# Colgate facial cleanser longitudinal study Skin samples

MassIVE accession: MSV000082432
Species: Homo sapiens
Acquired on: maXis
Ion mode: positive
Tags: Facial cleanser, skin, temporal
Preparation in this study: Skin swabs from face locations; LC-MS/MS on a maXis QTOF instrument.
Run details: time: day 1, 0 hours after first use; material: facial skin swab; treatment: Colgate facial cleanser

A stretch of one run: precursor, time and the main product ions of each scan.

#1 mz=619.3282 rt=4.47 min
619.3355 100
457.2789 17
540.0118 12
458.2696 8
475.9951 7
617.3673 7
617.4100 7
351.2134 6
333.2150 6
605.3614 5
149.1438 5
616.3253 5
270.9835 4
141.0926 4
169.0553 4
477.9977 4
308.1635 4
318.1797 4

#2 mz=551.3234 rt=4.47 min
551.3156 100
549.3123 96
549.3849 52
184.0784 43
548.3661 38
532.3098 30
245.1214 26
345.2113 26
167.0686 25
191.1110 25
364.2213 22
153.0901 22
251.1659 21
340.1248 21
267.1615 18
111.0456 17
286.2035 17
189.0889 16

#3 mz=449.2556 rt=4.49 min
449.2604 100
447.2983 18
431.2544 13
139.0542 11
433.2470 10
335.1782 10
116.0700 9
164.1029 9
447.2563 9
177.1605 8
289.2254 8
351.2250 8
298.2706 8
305.1674 8
389.2376 7
163.1536 7
227.1668 7
167.1707 7

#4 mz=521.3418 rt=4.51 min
521.3425 100
519.3344 47
519.3005 37
307.1989 9
189.0897 8
177.1017 8
245.1370 8
145.1004 8
211.1133 8
234.0761 8
207.1044 8
518.2841 7
221.1573 7
139.1181 7
203.0687 7
503.3215 7
104.1087 7
475.3063 7

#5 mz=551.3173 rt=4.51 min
551.3140 100
549.3065 53
549.3796 49
433.2180 28
548.2950 21
177.1050 20
309.1666 18
393.2231 18
277.1383 17
173.1312 17
273.1084 17
175.1022 15
347.1479 14
143.1066 14
155.0981 14
251.1685 14
382.2705 13
221.0914 12

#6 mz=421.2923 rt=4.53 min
421.2923 100
419.2433 11
121.0422 4
249.1554 4
125.0621 3
320.9788 3
246.1524 3
403.2989 3
123.0444 3
403.2793 3
123.1165 3
167.0677 3
193.1256 3
346.2067 3
402.2233 3
195.1055 3
405.2422 3
222.1523 3

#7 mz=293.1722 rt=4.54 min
275.1977 100
277.2160 80
291.1968 76
211.0782 57
273.1917 43
112.1195 42
260.1714 41
167.1064 39
107.0835 38
217.1420 35
257.1074 35
179.1042 33
109.1084 32
276.1766 31
99.0439 29
195.1290 28
97.0665 27
93.0724 27

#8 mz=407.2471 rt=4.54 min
407.2515 100
391.2463 30
333.2083 26
139.0476 18
364.3182 18
405.2656 18
99.0441 17
251.2000 16
405.2231 16
387.2065 16
145.0509 16
179.1049 14
231.1313 14
307.1522 14
122.1063 14
75.0562 13
153.0966 13
230.1499 13

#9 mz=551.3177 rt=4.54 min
551.3177 100
549.2968 96
549.3284 75
549.3798 48
349.2071 33
433.2267 30
253.1419 25
350.2235 22
184.0702 19
548.3235 16
95.0476 16
263.1385 15
475.2072 15
243.1685 15
265.0858 15
407.2049 15
339.9478 14
143.1110 14

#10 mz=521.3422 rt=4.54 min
521.3450 100
519.3271 49
519.2863 34
518.2859 13
251.1268 11
362.2160 9
463.2657 8
519.1632 7
165.0872 7
389.2078 7
518.3477 7
231.0275 7
220.1510 7
121.0447 6
237.1563 6
277.1890 6
503.2874 6
225.1316 6

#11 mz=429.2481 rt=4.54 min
395.2778 100
95.0836 48
175.1120 45
357.2363 40
377.2714 38
239.1856 31
241.1575 30
277.1536 29
399.2194 28
229.1163 26
359.2512 26
261.1783 25
333.1881 24
127.1092 23
150.0758 23
374.2284 23
227.1678 23
369.2434 23

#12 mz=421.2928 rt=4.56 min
421.2924 100
419.2790 20
210.0843 4
403.2765 3
402.2647 3
183.1064 3
209.1593 3
133.0837 3
199.1478 3
213.0303 3
222.1685 3
212.0981 3
135.0802 3
290.1856 3
336.2096 3
137.0975 3
211.0971 2
173.0892 2

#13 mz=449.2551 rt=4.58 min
449.2615 100
447.2482 48
241.1503 30
261.2195 27
431.2563 21
429.2552 20
276.1751 18
123.0415 17
161.0984 17
326.1253 16
179.0643 15
262.1076 15
121.0431 15
433.2712 15
207.1051 15
123.0778 14
166.1293 13
240.2358 13

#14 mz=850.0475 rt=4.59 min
808.0001 100
850.0370 49
809.0207 25
675.9859 13
291.1659 11
313.2252 11
299.9286 10
207.0675 10
176.0892 9
503.2580 9
193.1123 9
543.9840 9
443.2262 9
475.2719 9
681.3972 9
345.1313 8
297.9353 8
464.2087 8

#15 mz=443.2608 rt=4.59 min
240.2344 100
127.0726 78
283.1553 74
125.0962 69
201.1256 61
213.1085 55
206.0500 54
425.3359 53
225.1741 52
406.2279 51
199.1473 49
147.1153 48
261.2089 47
97.0704 46
185.1395 45
426.2010 44
157.0953 43
307.2841 42

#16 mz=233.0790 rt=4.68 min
233.0804 100
156.0818 13
212.9501 11
159.1205 10

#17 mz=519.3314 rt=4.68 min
519.3265 100
517.3036 31
501.3170 15
219.0942 9
150.9730 8
311.1875 8
361.1926 7
499.1494 7
291.1477 7
288.1468 7
245.1210 7
335.2063 7
247.1310 6
393.2834 6
338.1849 6
401.2661 6
101.0582 6
125.0993 6

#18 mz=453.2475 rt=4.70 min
453.2431 100
451.2844 32
99.0439 13
137.0646 10
131.0835 9
229.1491 9
450.2604 9
434.2819 8
111.0797 8
275.1481 7
298.1390 7
210.1618 7
233.1255 7
221.0817 6
127.0792 6
255.2138 6
421.2411 6
215.1472 6

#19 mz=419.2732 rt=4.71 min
417.2302 100
400.2443 88
417.2585 79
401.2651 72
157.1026 68
168.1181 62
333.2172 62
101.0660 60
181.0488 57
233.1559 57
250.1634 56
243.0962 55
319.1462 55
125.0936 53
258.2206 52
306.2080 52
191.1110 51
109.0631 50

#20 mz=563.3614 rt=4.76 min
561.3388 100
543.2830 40
227.1241 37
177.1183 32
185.1169 27
371.1497 27
527.3328 26
544.3796 25
561.2399 25
189.1111 23
391.2064 22
174.0660 22
291.1270 22
137.0597 21
546.3903 21
310.2244 21
359.1400 21
373.2081 21

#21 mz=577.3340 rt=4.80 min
577.3320 100
575.3221 59
477.2879 23
575.2847 21
117.0595 17
574.3252 14
226.1294 12
339.1388 12
245.1503 11
293.1471 11
417.2164 11
211.1076 11
333.2095 11
360.2279 11
237.1089 11
149.0918 11
235.1259 11
335.1897 11

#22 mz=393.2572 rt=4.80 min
391.2100 100
143.1071 90
377.2711 80
207.1345 72
391.2487 58
108.0920 55
113.1317 55
195.1235 53
189.1123 52
167.0678 50
358.2215 50
292.1574 48
290.0974 46
356.2015 46
360.2521 46
376.2531 46
149.1013 45
351.2069 44

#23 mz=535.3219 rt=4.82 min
535.3214 100
533.3089 56
99.0442 15
309.1668 14
233.1347 14
167.1064 14
184.0779 12
225.1183 11
393.2305 11
293.1740 10
243.2058 10
337.0771 8
205.1103 8
135.1192 8
267.1623 8
432.2193 8
396.2605 7
480.3034 7

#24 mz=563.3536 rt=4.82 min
563.3599 100
561.3376 72
184.0708 18
267.1541 17
189.1292 14
249.1088 14
183.0986 13
281.1342 13
239.1196 12
249.1428 12
467.2805 12
290.2729 10
309.2177 10
111.0802 10
465.2782 10
367.1254 10
509.3292 10
542.3671 10

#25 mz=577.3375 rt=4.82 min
577.3331 100
267.1597 33
125.0966 33
575.3231 32
574.3384 29
208.1470 25
543.2968 25
522.3420 25
97.0670 24
575.3586 24
363.2190 23
349.2015 21
258.1224 21
417.2222 21
575.2840 21
263.1671 20
249.1149 20
291.1910 19

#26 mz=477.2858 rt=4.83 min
475.2970 100
477.2873 99
475.2643 84
319.1891 27
165.1351 25
459.2785 25
319.1538 25
441.2994 24
267.1549 22
345.1964 21
233.0709 21
289.2251 21
237.1546 20
167.1032 20
234.0890 20
273.1661 20
395.3028 20
474.2947 20

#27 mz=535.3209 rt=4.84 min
535.3249 100
533.3098 68
193.1186 31
291.1545 25
249.1440 19
417.2230 18
175.1002 17
167.1062 17
518.3273 16
98.0673 14
184.0728 14
347.2149 14
91.0588 13
335.1841 13
315.2400 13
252.1369 12
237.1492 12
485.0587 11

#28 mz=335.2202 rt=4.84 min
335.2176 100
316.2836 14
109.0995 11
333.1588 9
333.1997 9
85.0689 9
200.0976 7
249.1544 7
298.0819 6
278.1860 6
171.1009 6
179.1048 6
241.1921 6
317.2123 6
191.0618 6
211.0958 6
318.2901 6
125.0944 5

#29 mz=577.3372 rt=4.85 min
577.3361 100
294.2422 62
575.3330 60
439.2720 25
272.2646 23
361.1981 20
336.2256 19
335.2246 19
319.1584 19
195.1084 18
205.1008 16
173.1343 16
191.0694 16
379.2072 16
463.2737 16
523.3619 15
403.2493 14
223.0689 14

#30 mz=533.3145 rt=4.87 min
531.2947 100
530.3471 97
295.1941 71
172.1408 62
495.3290 61
247.1823 60
295.2444 57
321.1847 55
288.1259 53
517.3206 52
113.0963 51
387.2380 51
513.3244 51
196.0696 50
236.1203 49
167.0644 48
392.2391 48
217.1547 47

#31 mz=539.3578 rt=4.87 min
294.2372 100
115.0741 47
519.3354 40
291.1916 40
227.1335 34
537.3334 33
107.0848 23
521.3411 23
518.2025 22
149.0943 21
245.1488 21
379.2176 19
465.3095 19
248.9196 18
277.2188 18
134.1063 18
344.2742 18
246.1847 17

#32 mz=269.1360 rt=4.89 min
269.1360 100
267.1530 26
211.2061 15
163.1514 10
233.2356 7
187.1459 7
233.1257 6
233.1676 6
250.1544 6
195.1731 6
251.1632 6
191.1796 5
212.2015 5
250.9726 4
150.1324 4
251.2023 4
258.1017 4
229.2102 4

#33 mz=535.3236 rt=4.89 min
535.3229 100
533.3188 51
184.0719 48
533.2614 35
333.2076 22
393.2251 21
519.3209 21
165.0921 17
533.3829 17
517.2939 15
193.0892 14
247.1233 13
419.2387 13
517.3289 13
291.1566 13
280.1581 12
139.1150 12
335.1834 11

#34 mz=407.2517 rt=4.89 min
407.2522 100
121.0394 28
389.2443 23
223.0969 14
405.2722 12
166.1347 10
257.0514 10
111.0839 9
208.1676 9
225.0906 8
385.1803 8
141.1300 8
183.1022 8
185.1301 8
405.2261 8
121.1000 7
387.2363 7
127.1128 7

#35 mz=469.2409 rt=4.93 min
469.2403 100
276.1539 9
121.1013 8
167.1122 8
207.1272 7
467.2825 7
95.0859 6
451.2653 6
196.1019 6
139.1122 6
223.1542 6
383.2072 6
281.1446 6
300.0776 6
259.1556 6
93.0730 6
107.0858 6
171.1406 6

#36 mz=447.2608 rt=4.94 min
245.1375 100
227.1226 75
445.2662 60
445.3086 60
273.1687 58
429.2478 53
342.3076 44
139.1087 40
93.0722 37
149.0588 37
333.1678 32
368.1729 32
163.1049 30
175.0769 29
367.2597 28
109.0361 27
177.0565 27
243.1196 27

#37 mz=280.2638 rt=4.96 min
280.2673 100
165.1689 36
261.1928 27
98.1048 22
226.8682 20
195.1164 20
223.1767 20
235.2094 19
263.1979 19
263.1217 18
211.1234 18
193.0415 17
175.1179 17
121.1009 16
149.1412 14
262.1765 14
139.1074 14
153.0886 14

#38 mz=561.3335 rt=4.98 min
561.3384 100
543.3143 67
355.2131 32
558.3859 32
559.3184 26
525.3086 25
559.2867 21
231.1233 20
387.2463 19
415.2326 19
401.2090 18
373.2218 18
175.0963 15
227.1266 14
189.1144 14
163.1147 13
559.3782 12
503.2986 11

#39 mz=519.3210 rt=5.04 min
519.3233 100
517.3062 84
483.3027 21
195.1069 19
223.1572 19
405.2343 15
516.3012 13
264.1372 13
501.3034 12
121.1037 12
97.0298 12
271.2113 11
457.3330 11
487.3500 11
221.1078 11
294.2165 11
469.3074 11
235.1404 10

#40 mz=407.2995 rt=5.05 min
157.1245 100
99.0807 55
405.2182 50
389.2525 36
391.2943 30
135.0851 27
226.9488 25
239.1645 25
184.1328 24
122.1021 23
166.1221 21
283.1483 21
115.0620 21
209.0792 21
254.2021 21
211.1491 21
211.0799 19
240.1687 19

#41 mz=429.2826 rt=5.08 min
429.2826 100
254.2484 14
411.2745 11
184.0639 9
205.1215 9
409.2896 8
177.0585 8
119.0886 8
249.1414 7
185.1387 7
284.1574 7
293.2123 7
95.0858 7
414.2173 7
257.1516 7
111.0792 7
313.2567 6
357.1796 6

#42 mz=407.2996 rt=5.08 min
389.2444 100
251.1958 52
390.2387 38
121.0395 36
405.2619 29
247.1369 26
191.0202 22
233.1818 21
185.0922 21
137.1352 20
117.0884 20
185.1300 19
193.1250 19
405.1695 19
331.2231 18
111.0805 18
345.2298 17
151.0742 17

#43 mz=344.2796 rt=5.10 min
344.2831 100
240.2363 20
285.2063 16
273.2554 7
183.1380 6
139.1084 6
274.1035 6
278.2217 6
221.0379 5
342.1609 5
205.0345 5
237.0999 5
281.1652 5
227.0616 5
185.1371 4
83.0822 4
261.1454 4
81.0691 4

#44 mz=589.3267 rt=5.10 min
589.3226 100
587.3200 63
227.1282 62
587.3828 57
171.0772 48
203.1015 43
304.2906 43
429.2539 42
181.0964 35
245.1368 34
125.0962 31
139.0760 31
121.1002 30
177.1325 30
509.2370 30
183.0992 29
571.3389 29
445.2135 28

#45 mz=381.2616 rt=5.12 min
381.2608 100
161.1020 5
205.1248 4
379.2234 4
184.0741 3
181.1209 3
263.1762 3
169.0853 3
217.1246 3
179.1411 3
130.0891 2
378.2237 2
330.0704 2
365.1943 2
275.1921 2
334.2748 2
361.2187 2
225.1014 2

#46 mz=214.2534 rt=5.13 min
214.2555 100
163.0759 13
181.0647 10
195.1308 9
139.1476 7
111.0786 6

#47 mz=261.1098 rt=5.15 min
261.1058 100
170.1543 18
119.0863 17
155.1427 17
100.0763 16
223.1732 13
243.1708 10
245.9541 9
244.1308 9
245.7546 7
215.0151 6

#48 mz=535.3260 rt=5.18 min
535.3253 100
533.3049 95
533.3812 67
337.1495 28
333.2055 25
533.2214 23
121.1020 22
253.1979 22
125.0965 22
279.2478 20
455.1857 20
223.1242 17
183.1020 17
391.2073 17
83.0538 15
257.1461 15
213.1280 15
481.2679 15

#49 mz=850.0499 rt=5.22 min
807.9997 100
850.0535 42
437.1932 24
675.9802 16
809.0104 14
415.2122 11
563.9698 10
543.9600 5
245.9355 5
435.2827 5
371.3253 4
268.2674 4
319.9319 4
438.2023 4
299.1858 4
256.9619 4
359.9499 3
411.9530 3

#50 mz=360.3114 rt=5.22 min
360.3138 100
104.0735 21
342.3142 8
95.0847 6
294.2825 6
257.1942 6
164.0777 5
205.1192 5
221.1574 5
173.1333 5
277.1568 5
181.1213 4
243.1479 4
171.1188 4
252.1776 4
197.1308 4
237.1469 4
342.2445 4

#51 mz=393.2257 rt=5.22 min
391.2517 100
268.2666 88
141.0903 80
293.2120 75
181.1250 73
290.2411 65
149.0238 65
121.0963 58
122.0228 57
357.2346 56
175.1115 53
165.0269 50
376.2511 50
335.3125 49
193.1103 47
156.1033 45
157.0979 45
211.1310 43

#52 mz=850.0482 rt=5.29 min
807.9996 100
850.0500 49
809.0038 23
675.9822 15
543.9673 7
810.0027 6
232.9205 5
563.9564 5
655.9890 5
451.9538 5
299.9253 4
431.9363 4
175.9878 4
317.9334 4
247.9410 4
235.9787 3
431.9604 3
337.9467 3

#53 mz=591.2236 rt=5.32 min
137.0623 100
247.0609 60
175.0750 54
203.1066 36
245.1411 35
289.1438 32
589.3798 30
573.3474 28
227.1643 27
589.3283 26
276.1326 26
205.0575 23
173.1285 23
327.1579 22
149.1333 21
469.2303 21
311.1268 20
229.1183 19

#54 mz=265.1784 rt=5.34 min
265.1763 100
173.1026 41
249.1627 40
122.0573 32
207.1039 31
229.1978 29
249.1336 29
202.1246 25
247.0688 24
185.1284 24
228.1691 24
171.1084 20
209.1169 20
263.1618 19

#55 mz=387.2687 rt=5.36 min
385.2312 100
341.1343 93
95.0849 79
191.1445 76
177.1651 75
293.2127 75
131.0836 73
217.1458 72
112.0824 69
255.1651 67
209.1566 66
214.0635 63
229.1617 63
341.3425 63
350.2450 61
370.2225 59
229.2027 56
342.1304 52

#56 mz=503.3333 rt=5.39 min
503.3295 100
501.3091 98
177.1241 54
93.0706 53
246.1463 50
313.1767 46
207.1372 44
125.0983 44
227.1284 42
237.1469 40
243.1798 37
345.1977 37
273.0979 36
487.3499 35
279.1985 34
297.2263 34
119.0844 33
367.2422 32

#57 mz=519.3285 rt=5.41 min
519.3298 100
517.3121 20
184.0718 19
104.1087 15
403.2420 11
258.1076 11
501.3634 10
107.0859 10
335.1788 10
345.1595 9
199.1432 8
173.1289 8
182.0768 8
266.1973 8
337.1115 8
361.2262 8
292.1972 7
81.0709 7

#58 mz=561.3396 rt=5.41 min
561.3423 100
559.3253 46
337.1011 25
447.2637 20
476.2901 15
223.1349 14
161.0943 13
205.0901 13
276.1734 13
168.1140 13
81.0672 12
174.1072 12
189.1153 12
211.1687 12
287.1873 12
419.2514 12
331.2541 12
291.2007 12

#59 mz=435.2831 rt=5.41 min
435.2800 100
121.0433 34
118.0895 33
418.2884 18
107.0924 18
123.0415 18
123.0838 18
433.3017 17
433.2516 17
225.1691 16
419.2327 14
276.2010 14
244.1470 14
149.0569 14
399.2300 13
415.0631 13
169.1262 13
309.1544 13

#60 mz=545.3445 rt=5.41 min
337.1048 100
545.3365 80
338.1180 24
251.1299 19
405.2760 18
217.0798 17
231.0850 16
107.0872 16
162.0974 16
325.2565 16
506.3659 16
542.3906 15
529.3519 15
161.0947 15
163.1142 15
274.1929 15
305.1658 15
139.1104 15

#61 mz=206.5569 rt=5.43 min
105.0350 100
106.0391 39
160.9913 19
197.0122 11
182.9769 8
125.1215 6

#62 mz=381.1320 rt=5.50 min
381.1302 100
379.2509 10
95.0459 4
365.2426 3
305.2120 3
84.0823 3
303.2303 3
119.0910 3
266.1757 2
123.0424 2
349.2001 2
105.0711 2
172.1177 2
175.1469 2
364.2497 2
167.1027 2
363.2833 2
229.1532 2

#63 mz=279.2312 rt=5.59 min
277.2116 100
225.1876 98
235.0998 94
245.2280 91
117.0689 90
193.1638 88
275.1297 79
120.0884 78
109.1027 77
164.0304 73
135.1187 70
187.1449 70
239.1380 68
201.0413 67
243.2143 65
162.9729 63
262.2226 62
151.1497 61

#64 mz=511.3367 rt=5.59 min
511.3355 100
267.1508 10
159.1176 8
125.0969 8
167.1087 7
107.0872 7
491.3146 7
159.0828 6
193.1221 6
509.3449 6
222.1547 6
105.0313 5
102.0996 5
143.0703 5
179.0355 5
437.1900 5
303.0800 5
308.2408 5

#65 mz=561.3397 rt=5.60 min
559.3243 100
502.3223 45
247.1629 41
267.1604 39
457.3013 38
403.2612 35
361.1982 34
109.0649 30
387.2211 30
345.2043 29
82.0390 29
263.1964 28
110.0720 28
175.1528 27
277.1402 27
415.2437 26
531.3570 26
506.3372 25

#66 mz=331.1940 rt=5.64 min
149.0591 100
184.0788 84
188.1260 83
283.0793 83
253.2182 80
205.1306 78
329.3450 78
121.1039 76
315.2598 75
237.2348 74
106.0527 70
191.1118 70
99.0851 65
275.1635 63
314.2819 63
279.2425 62
252.2072 61
304.0631 61

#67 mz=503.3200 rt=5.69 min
503.3212 100
501.3244 17
501.2757 13
485.3262 13
163.0784 8
125.0603 8
294.1531 6
93.0750 6
101.0595 6
97.0648 6
273.1852 6
149.1374 6
170.9734 5
161.1008 5
483.2877 5
151.1106 5
106.0363 5
235.1745 5

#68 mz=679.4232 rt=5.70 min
679.4238 100
676.3993 4
365.1341 4
677.3854 4
677.4229 3
197.1328 3
676.4678 3
185.0825 3
329.2279 3
675.4522 3
125.0969 2
219.0965 2
341.2448 2
267.1568 2
557.2712 2
676.3337 2
305.0950 2
184.0728 2

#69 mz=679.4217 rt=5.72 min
679.4270 100
677.4556 26
213.1097 22
365.2210 20
366.2417 15
597.9488 14
207.0113 13
247.1297 13
248.2012 13
677.4030 13
164.1105 13
292.1954 13
387.1997 13
429.3361 12
183.0661 12
367.2245 12
184.0755 12
203.1436 12

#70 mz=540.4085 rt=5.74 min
272.2223 100
540.4161 65
157.1269 33
523.3918 22
267.1603 20
524.3841 19
109.1018 15
215.1696 14
401.2348 14
143.1064 13
101.0939 13
189.1310 12
291.2210 12
207.1799 12
177.1635 11
387.2641 11
521.3488 11
109.0633 10

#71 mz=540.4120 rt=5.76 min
272.2230 100
90.0545 11
267.1604 11
538.3416 5
147.1171 4
99.0459 4
143.1103 4
540.4198 4
523.3841 3
524.3862 3
181.1224 3
459.3299 2
269.2141 2
313.2654 2
469.2888 2
127.0554 2
233.1429 2
99.0840 2

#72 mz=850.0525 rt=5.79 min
808.0054 100
850.0477 40
808.9901 23
675.9819 18
847.4705 17
248.9151 16
302.3079 10
543.9609 8
791.5302 8
319.2325 7
603.3892 6
309.1774 6
451.9601 6
678.9919 6
181.0835 6
187.0995 6
352.1715 6
204.1168 6

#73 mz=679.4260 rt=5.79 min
679.4170 100
677.3722 33
491.3126 29
319.1859 8
492.3167 7
111.0808 5
281.1433 4
477.2931 4
351.1269 3
113.1012 3
189.1218 3
676.3914 3
352.0952 3
307.1879 3
493.3068 3
279.2253 3
363.2554 3
209.1603 3

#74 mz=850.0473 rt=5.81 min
807.9988 100
850.0507 42
675.9810 19
809.0045 16
543.9616 16
373.2576 14
847.4799 11
227.1250 10
848.4973 9
227.9254 9
249.1649 8
159.1292 8
235.9926 8
190.0620 8
264.1650 7
501.2657 7
173.1307 7
463.2652 7
